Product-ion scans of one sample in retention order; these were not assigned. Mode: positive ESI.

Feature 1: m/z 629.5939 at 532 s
tall (20-100%) | 268.2638 297.2904 315.3009
medium (5-20%) | 88.0757 298.2747

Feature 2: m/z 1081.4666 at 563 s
tall (20-100%) | 253.9517 277.9517 355.9828 568.1960 673.2963 885.5065 983.4837
medium (5-20%) | 126.0548 144.0656 197.9848 239.9949 258.0058 276.0169 289.9532 295.9618 350.2697 354.9807 401.0647 404.1876 452.2099 461.0842 470.2178 672.2912
short (0-5%) | 211.9421 212.9251 215.9951 227.9955 275.0086 358.0477 359.0514 410.1988 440.2116 460.0768 488.2258 502.1664 532.1757

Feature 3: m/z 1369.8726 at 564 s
tall (20-100%) | 296.2963 325.3224 326.3249 343.3330 344.3362
medium (5-20%) | 297.2995
short (0-5%) | 1136.4009

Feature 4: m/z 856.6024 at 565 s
tall (20-100%) | 296.2951 325.3213 343.3320
medium (5-20%) | 326.3055

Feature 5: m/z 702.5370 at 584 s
tall (20-100%) | 332.3375 333.3409
medium (5-20%) | 89.0610 91.0556 133.0881 240.2731 334.3446
short (0-5%) | 241.2765 332.2687 332.2897 333.2718 333.2922 335.3478 503.3160

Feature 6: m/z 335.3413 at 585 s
tall (20-100%) | 59.0684 91.0541 92.0575 93.0609 242.2754 243.2789 335.3414
medium (5-20%) | 241.2720
short (0-5%) | 59.0622 60.0718 94.0642

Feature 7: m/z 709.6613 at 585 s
tall (20-100%) | 332.3379
medium (5-20%) | 91.0551 240.2731 537.4966
short (0-5%) | 135.8466 332.2896 492.1491 532.0547 664.7779

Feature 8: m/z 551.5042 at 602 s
tall (20-100%) | 81.0703 83.0860 85.1016 95.0861 97.1017 109.1019 123.1177 551.5095
medium (5-20%) | 111.1176 137.1337 151.1488 239.2377 296.9526 464.2410
short (0-5%) | 82.9461 165.1634 182.9111 231.9536 339.3298 352.8678 515.6860

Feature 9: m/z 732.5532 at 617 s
tall (20-100%) | 89.0609 133.0880 591.5465
medium (5-20%) | 83.0868 87.0453 95.0869 109.1027 177.1149 547.3420
short (0-5%) | 85.1020 97.1027 123.1188 195.0069 221.1423 282.2831 322.3124 732.5513

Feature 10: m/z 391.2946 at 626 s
tall (20-100%) | 137.0681 391.2936
medium (5-20%) | 179.0789

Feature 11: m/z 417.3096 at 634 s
tall (20-100%) | 137.0682 417.3091
medium (5-20%) | 144.0655 179.0788 201.1384
short (0-5%) | 96.0441 126.0551 132.9945 145.0690 254.0078 256.2639 257.2663 315.2078 367.9153

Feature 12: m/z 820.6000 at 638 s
tall (20-100%) | 89.0592 133.0854 177.1118 635.3842
medium (5-20%) | 131.0697 175.0963 221.1383 820.5956
short (0-5%) | 117.0906 265.1651 283.1756 309.1906 327.2026 353.2169 371.2263 397.2432 591.3613

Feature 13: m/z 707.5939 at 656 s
tall (20-100%) | 115.0884 377.3244 395.3352
medium (5-20%) | 116.0724 359.3127 378.3084
short (0-5%) | 95.0869 133.0997 141.0681 159.0792 263.2420 331.3174 413.3470

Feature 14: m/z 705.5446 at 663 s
tall (20-100%) | 89.0609 90.0643 133.0880 134.0914 564.5186
medium (5-20%) | 87.0453 91.0654 135.0929 177.1150 178.1187 505.3215 506.3239
short (0-5%) | 81.0709 88.0483 95.0867 117.0927 131.0722 179.1205 221.1408 222.1456 504.3198 563.5168

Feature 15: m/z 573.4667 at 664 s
tall (20-100%) | 89.0593 90.0627 133.0855 134.0890 373.2335 374.2362
medium (5-20%) | 91.0638 135.0903 177.1119 178.1154 372.2312
short (0-5%) | 87.0437 92.0670 136.0933 179.1170 285.1814 329.2078 371.2281

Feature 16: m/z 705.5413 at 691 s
tall (20-100%) | 89.0609 90.0644 115.0882 117.0928 133.0879 134.0912 173.1563 357.0743 358.0748 359.0728
medium (5-20%) | 87.0447 91.0585 91.0647 115.0783 115.1129 135.0922 175.1345 177.1146 225.0654 233.1777 285.0143 287.0135 288.0112 301.0651 302.0656 355.0762 356.0762 360.0729 361.0280 362.0299 372.1103 391.3412 409.3513 505.3219 506.3225 564.5132

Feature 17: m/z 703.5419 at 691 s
tall (20-100%) | 89.0609 133.0880
medium (5-20%) | 87.0453 90.0643 91.0587 134.0914 177.1152 223.0679 285.0157 286.0164 287.0132 299.0680 300.0686 301.0658 355.0768 356.0776 357.0751 358.0753 360.0357 361.0339 362.0340 503.3161 504.3195
short (0-5%) | 131.0723 167.0583 178.1186 221.1426 224.0683 302.0665 359.0348 371.1091 372.1097 373.1064 374.1063 431.0964 432.0966

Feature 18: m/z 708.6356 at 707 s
tall (20-100%) | 89.0609 133.0880 327.2074 439.2128 495.2752 551.3393 607.4029 663.4666
medium (5-20%) | 177.1153 383.1473 708.6353
short (0-5%) | 87.0450 115.0884 115.9608 117.0920 221.1401 227.2040 239.1518 283.1792 299.1412 299.9042 327.0836 378.3225 387.1959 605.7571

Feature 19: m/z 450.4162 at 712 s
tall (20-100%) | 89.0594 133.0857 239.1492
medium (5-20%) | 151.0963 177.1121 195.1227
short (0-5%) | 197.1899

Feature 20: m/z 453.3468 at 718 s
tall (20-100%) | 89.0594 133.0857 239.1492 240.1527 453.3469
medium (5-20%) | 90.0629 134.0892 195.1224
short (0-5%) | 87.0436 95.0852 151.0967 152.1002 177.1125 178.1155 196.1260 317.2039 385.1803

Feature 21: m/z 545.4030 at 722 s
tall (20-100%) | 545.4077
medium (5-20%) | 445.3027 471.3544
short (0-5%) | 89.0592 132.0950 133.0854 318.2394 473.3693 476.4721 479.0993 537.0880

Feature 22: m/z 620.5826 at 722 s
tall (20-100%) | 89.0594 133.0857 239.1491
medium (5-20%) | 151.0963 177.1123 195.1225
short (0-5%) | 87.0437

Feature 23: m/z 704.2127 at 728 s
tall (20-100%) | 89.0609 91.0586 133.0879 223.0677 285.0153 299.0677 355.0765 356.0775 357.0747 359.0350 361.0337 431.0962
medium (5-20%) | 87.0453 90.0644 134.0913 149.0472 177.1153 224.0694 225.0660 268.9832 281.0567 283.0543 286.0160 287.0133 300.0681 301.0656 341.0242 343.0230 360.0361 371.1089 372.1097 373.1072 429.0967 430.0978 504.3193 505.3220

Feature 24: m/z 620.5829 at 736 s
tall (20-100%) | 89.0594 133.0857 239.1491
medium (5-20%) | 177.1122 195.1227
short (0-5%) | 87.0438 151.0963 620.5805

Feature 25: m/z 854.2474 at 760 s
tall (20-100%) | 149.0451 223.0646 225.0431 281.0531 285.0106 287.0072 299.0632 301.0609 355.0710 356.0714 357.0691 359.0292 360.0291 361.0270 371.1039 431.0888
medium (5-20%) | 91.0571 151.0423 167.0553 221.0852 226.0432 268.9814 286.0125 300.0647 341.0174 343.0173 355.1109 372.1038 373.1017 429.0904 430.0903 452.3364 462.9501 463.9516 550.4943 786.6663

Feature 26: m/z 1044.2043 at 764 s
tall (20-100%) | 149.0445 167.0551 221.0845 222.0853 225.0430 239.0949 299.0621 344.9764 418.9965 460.9519 461.9521 534.9700 535.9709 594.9384 595.9379 609.9906 655.9041 728.9227 729.9223 742.9742 743.9750 817.9922 906.0654
medium (5-20%) | 150.0451 240.0963 281.0515 300.0629 359.0283 419.9956 476.0043 608.9890 654.9035 669.9564 684.0063 816.9918 832.0467

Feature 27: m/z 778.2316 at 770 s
tall (20-100%) | 89.0593 149.0443 223.0634 281.0508 285.0099 287.0076 299.0620 301.0597 355.0695 356.0700 357.0671 359.0286 360.0273 361.0262 371.1011 372.1017 373.0981 431.0865
medium (5-20%) | 91.0569 133.0854 167.0549 224.0653 225.0422 268.9786 270.9762 282.0513 283.0489 286.0108 300.0627 341.0185 342.0180 343.0137 429.0880 430.0900 447.1173 710.5511

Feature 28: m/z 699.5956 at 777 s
tall (20-100%) | 105.0026
medium (5-20%) | 83.0871 85.1029 89.0073 97.1031 104.9938 429.3152
short (0-5%) | 111.1191 357.2914

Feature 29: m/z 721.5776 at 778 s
tall (20-100%) | 89.0609 133.0879 327.2073 397.2828 398.2863
medium (5-20%) | 177.1153 255.2365 347.2982 348.3020
short (0-5%) | 87.0451 117.0924 159.1645 239.1517 283.1791 327.1608 397.2212 398.2231 415.2313 500.0987 500.5598

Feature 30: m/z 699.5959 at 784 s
tall (20-100%) | 105.0026
medium (5-20%) | 83.0872 85.1029 89.0074 97.1031 104.9938 429.3151
short (0-5%) | 111.1191 357.2911

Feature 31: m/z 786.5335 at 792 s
tall (20-100%) | 124.0868 495.2673 551.3303 607.3929
medium (5-20%) | 439.2051 663.4553
short (0-5%) | 383.1412

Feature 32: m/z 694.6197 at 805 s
tall (20-100%) | 89.0593 133.0854 327.2012
medium (5-20%) | 177.1120 239.1485 283.1753 694.6180
short (0-5%) | 87.0437 221.1382 327.1557

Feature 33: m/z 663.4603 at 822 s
tall (20-100%) | 439.2032 495.2653 551.3279 607.3909 663.4636
medium (5-20%) | 383.1409
short (0-5%) | 327.0781

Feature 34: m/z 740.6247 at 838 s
tall (20-100%) | 89.0610 133.0881 239.1535
medium (5-20%) | 87.0454 95.0869 101.0613 109.1029 113.1342 117.0927 119.0721 131.0726 149.0833 151.1506 177.1153 195.1262 221.1424 245.2159 313.1920 351.2811 425.3199 499.3584 611.4847 723.6138
short (0-5%) | 83.0504 85.0658 103.0764 127.0773 145.0881 157.1612 171.1042 175.0996 215.1319 259.1593 387.2322 389.2971 537.4484

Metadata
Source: Burkholderia
Instrument: Orbitrap ID-X
Run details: method: Orbitrap ID-X LC-MS/MS; medium: M20; extract: butanol
Dataset: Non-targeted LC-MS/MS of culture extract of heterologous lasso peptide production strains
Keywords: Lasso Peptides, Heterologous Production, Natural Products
